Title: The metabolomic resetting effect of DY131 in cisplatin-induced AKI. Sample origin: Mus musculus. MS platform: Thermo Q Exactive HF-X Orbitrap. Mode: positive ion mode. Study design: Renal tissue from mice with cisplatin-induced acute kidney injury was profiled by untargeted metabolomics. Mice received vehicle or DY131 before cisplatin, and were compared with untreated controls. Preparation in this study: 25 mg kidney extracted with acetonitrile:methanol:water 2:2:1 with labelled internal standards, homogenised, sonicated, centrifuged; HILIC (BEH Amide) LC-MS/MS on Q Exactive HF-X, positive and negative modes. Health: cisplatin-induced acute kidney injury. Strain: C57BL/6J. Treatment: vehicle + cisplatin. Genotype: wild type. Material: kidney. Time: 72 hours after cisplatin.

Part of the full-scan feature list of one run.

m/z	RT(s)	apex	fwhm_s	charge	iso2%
284.2	431	1.1e5	18	-	-
361.1	431	4.3e4	9	-	-
249.1	432	2.5e5	5	-	-
189.1	432	1.3e5	5	-	-
375.1	432	7.9e4	6	-	-
181.2	432	3.7e4	38	-	-
169.1	433	3.5e5	32	-	-
208.2	433	2.6e5	30	-	-
141.1	433	1.7e5	130	-	-
492.0	433	9.5e4	4	-	-
194.1	433	9.1e4	8	-	-
108.1	433	6.6e4	56	-	-
266.1	433	6.3e4	13	-	-
354.2	433	2.6e4	11	-	-
95.1	434	1.2e5	35	-	-
197.1	434	4.0e4	3	-	-
272.0	434	3.1e4	19	-	-
109.1	435	8.7e4	31	-	-
213.1	436	3.6e5	7	-	-
338.1	436	1.0e5	5	-	-
191.1	436	7.8e4	4	-	-
408.1	436	5.7e4	4	-	-
839.1	436	4.8e4	6	-	-
81.0	436	2.0e4	11	-	-
419.3	436	2.0e4	8	-	-
314.1	437	2.1e5	4	-	-
285.1	437	1.9e5	6	-	-
428.0	437	9.4e4	5	-	-
310.2	437	6.9e4	5	-	-
155.5	437	2.9e4	6	-	-
316.1	437	2.6e4	4	-	-
340.2	437	2.3e4	7	-	-
298.1	437	1.9e5	5	1	25
235.1	437	5.3e4	7	-	-
566.1	437	2.4e4	9	-	-
249.1	438	2.8e5	5	-	-
451.1	438	4.2e4	8	-	-
342.2	438	4.1e4	5	-	-
397.2	438	2.8e4	5	-	-
430.2	438	2.1e4	16	-	-
116.1	439	1.7e5	12	-	-
332.1	439	3.9e4	5	-	-
328.2	439	2.7e4	8	-	-
288.2	440	8.7e4	10	-	-
309.1	440	8.3e4	5	-	-
210.1	440	5.7e4	4	-	-
331.1	440	5.0e4	5	-	-
256.3	440	5.0e4	11	-	-
486.0	440	2.5e4	4	-	-
584.2	440	2.4e4	5	-	-
385.1	440	1.6e4	8	-	-
186.1	441	4.6e4	9	-	-
391.1	441	3.1e4	6	-	-
271.1	441	2.9e4	13	-	-
221.1	441	2.8e4	6	-	-
366.1	441	1.9e4	5	-	-
326.2	441	1.5e4	6	-	-
97.1	442	1.6e5	59	-	-
363.1	442	1.1e5	4	-	-
166.1	442	5.6e4	13	-	-
305.1	442	4.4e4	6	-	-
373.1	442	4.1e4	5	-	-
177.1	442	2.9e4	21	-	-
318.1	442	2.5e4	8	-	-
215.0	442	1.8e4	16	-	-
323.2	442	1.6e4	10	-	-
347.2	443	3.9e5	4	-	-
142.0	443	2.7e5	5	-	-
236.1	443	4.8e4	11	-	-
131.1	443	4.6e4	10	-	-
167.1	443	2.8e4	49	-	-
403.2	444	8.2e4	4	-	-
575.1	444	8.1e4	5	-	-
287.1	444	2.5e4	5	-	-
419.3	444	1.9e4	6	-	-
119.1	444	1.8e4	12	-	-
294.2	444	1.6e4	8	-	-
582.1	445	1.7e5	4	-	-
238.1	445	9.9e4	4	-	-
365.2	445	8.2e4	7	-	-
83.1	446	2.5e5	16	-	-
500.1	446	1.5e5	8	1	-
530.1	446	7.3e4	12	-	-
284.2	446	6.6e4	13	-	-
810.1	446	4.9e4	4	-	-
388.2	446	4.4e4	7	-	-
107.1	446	3.0e4	40	-	-
274.1	446	2.4e4	10	-	-
285.1	447	2.5e5	6	-	-
289.2	448	1.7e5	4	-	-
389.2	448	8.7e4	5	-	-
267.1	448	2.0e4	9	-	-
233.9	448	1.7e4	13	-	-
310.2	449	3.8e5	7	1	-
467.0	449	8.5e4	7	-	-
338.1	449	5.5e4	10	-	-
485.1	449	4.9e4	5	-	-
600.3	449	2.9e4	4	-	-
304.2	449	2.4e4	15	-	-
451.1	449	1.9e4	5	-	-
143.1	450	3.0e5	27	-	-
264.0	450	2.8e5	4	1	-
370.1	450	2.1e5	5	-	-
184.1	450	1.9e5	8	-	-
412.1	450	1.0e5	4	-	-
559.1	450	7.6e4	4	-	-
380.1	450	7.5e4	4	-	-
303.1	450	4.2e4	5	-	-
450.1	450	3.1e4	6	-	-
386.0	450	2.7e4	9	-	-
198.1	450	1.9e4	25	-	-
468.1	451	1.7e5	6	1	-
255.1	451	1.4e5	5	-	-
282.1	451	1.2e5	4	-	-
225.2	451	1.1e5	32	-	-
223.1	451	7.1e4	6	-	-
140.1	451	5.1e4	8	-	-
233.1	451	4.1e4	4	-	-
195.1	451	1.9e4	10	-	-
347.2	452	3.6e5	4	-	-
426.0	452	2.6e5	6	-	-
298.1	452	2.5e5	4	-	-
118.1	452	2.5e5	26	-	-
317.1	452	5.6e4	8	1	-
256.3	452	5.3e4	6	-	-
346.1	452	5.2e4	7	-	-
178.0	452	3.3e4	5	-	-
161.0	452	3.1e4	14	-	-
395.1	452	3.0e4	8	-	-
217.0	452	2.5e4	18	-	-
179.1	452	2.1e4	26	-	-
332.1	453	2.5e5	5	-	-
288.3	453	2.2e5	8	-	-
218.1	453	6.0e4	4	-	-
419.3	453	2.2e4	7	-	-
195.0	454	2.6e5	6	-	-
168.1	454	2.0e5	5	-	-
405.0	454	1.2e5	4	-	-
304.0	454	8.9e4	6	-	-
257.0	454	8.2e4	6	-	-
625.1	454	7.0e4	4	-	-
190.1	454	6.2e4	5	-	-
848.1	454	5.2e4	4	-	-
260.0	454	4.8e4	8	-	-
269.1	454	1.5e4	14	-	-
536.2	454	1.3e4	8	-	-
96.0	454	3.6e5	5	-	-
126.1	454	2.2e5	6	-	-
630.1	454	1.5e5	5	-	-
98.1	454	1.1e5	7	-	-
427.0	454	7.7e4	7	-	-
508.1	454	7.4e4	7	-	-
498.1	454	3.4e4	6	-	-
652.0	454	2.9e4	4	-	-
315.0	454	2.4e4	10	-	-
261.1	455	1.5e5	5	-	-
351.1	455	1.3e5	11	-	-
546.2	455	8.1e4	5	-	-
310.1	455	7.0e4	21	-	-
353.1	455	2.4e4	8	-	-
384.1	455	2.3e4	9	-	-
343.1	455	2.0e4	7	-	-
271.1	455	1.8e4	9	-	-
361.1	456	2.8e5	6	1	-
364.1	456	1.5e5	10	-	-
234.1	456	6.6e4	4	-	-
336.1	456	5.4e4	6	-	-
308.1	456	2.9e4	9	-	-
323.2	456	1.8e4	12	-	-
215.1	456	1.6e4	5	-	-
382.1	457	7.2e4	5	-	-
105.1	457	2.9e4	19	-	-
280.2	457	1.8e4	8	-	-
189.0	457	1.3e4	5	-	-
182.1	458	2.0e5	5	-	-
196.0	458	5.4e4	18	-	-
400.1	458	3.7e4	4	-	-
408.2	458	2.2e4	25	-	-
335.1	459	1.3e5	4	-	-
338.1	459	6.0e4	6	-	-
232.1	459	5.7e4	4	-	-
842.1	459	2.6e4	10	-	-
243.1	459	2.4e4	38	-	-
326.2	459	1.9e4	11	-	-
262.1	460	3.9e5	5	-	-
233.1	460	8.9e4	6	-	-
133.1	460	4.5e4	7	-	-
253.0	460	3.2e4	4	-	-
436.1	460	2.8e4	19	-	-
369.0	461	7.3e4	7	-	-
234.1	461	6.2e4	9	-	-
453.1	461	2.2e4	6	-	-
220.1	461	1.8e4	11	-	-
325.0	462	1.7e5	5	1	16
319.1	462	3.8e4	8	-	-
287.1	462	2.9e4	9	-	-
265.0	463	3.2e5	5	1	-
568.2	463	3.0e5	5	1	-
143.1	463	2.7e5	16	-	-
83.1	463	2.3e5	28	-	-
